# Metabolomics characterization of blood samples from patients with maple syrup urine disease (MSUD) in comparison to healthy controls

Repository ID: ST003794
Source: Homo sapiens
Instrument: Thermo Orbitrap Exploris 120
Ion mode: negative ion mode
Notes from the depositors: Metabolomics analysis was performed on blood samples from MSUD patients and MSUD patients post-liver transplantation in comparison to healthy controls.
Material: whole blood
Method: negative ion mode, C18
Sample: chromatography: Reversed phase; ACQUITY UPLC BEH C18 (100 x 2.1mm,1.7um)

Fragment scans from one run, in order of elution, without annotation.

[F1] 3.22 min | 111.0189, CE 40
peaks = [(56.569, 16), (59.119, 14), (102.539, 15), (111.019, 100)]

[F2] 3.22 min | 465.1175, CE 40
peaks = [(129.954, 18), (130.064, 7), (147.965, 54), (149.960, 7), (261.028, 21), (279.039, 25), (298.067, 7), (429.709, 6), (465.119, 100)]

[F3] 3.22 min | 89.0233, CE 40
peaks = [(71.013, 3), (87.008, 2), (89.023, 100)]

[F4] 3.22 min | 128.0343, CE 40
peaks = [(55.834, 14), (88.039, 18), (106.753, 14), (128.034, 100)]

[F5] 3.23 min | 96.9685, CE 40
peaks = [(78.958, 100), (79.956, 10)]

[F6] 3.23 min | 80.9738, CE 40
peaks = [(80.916, 100)]

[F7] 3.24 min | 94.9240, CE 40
peaks = [(78.958, 100), (79.956, 11), (90.106, 3), (94.924, 15)]

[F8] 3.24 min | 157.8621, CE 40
peaks = [(70.998, 10), (86.993, 20), (100.932, 4), (102.988, 30), (114.988, 18), (115.919, 4), (116.927, 3), (122.893, 5), (125.872, 15), (127.869, 7), (130.983, 100), (131.983, 6), (141.868, 3), (157.863, 22)]

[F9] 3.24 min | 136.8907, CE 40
peaks = [(93.033, 3), (110.925, 14), (136.891, 100)]

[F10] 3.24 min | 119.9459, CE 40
peaks = [(61.987, 100), (73.177, 7), (92.958, 15)]

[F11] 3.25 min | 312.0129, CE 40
peaks = [(83.993, 8), (95.993, 6), (111.988, 15), (125.014, 6), (129.997, 6), (139.983, 22), (157.994, 100), (158.995, 12), (181.006, 6), (198.033, 9), (217.989, 12), (220.001, 11), (238.013, 9), (312.014, 91)]

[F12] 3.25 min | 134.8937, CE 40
peaks = [(92.024, 23), (99.925, 4), (134.894, 100)]
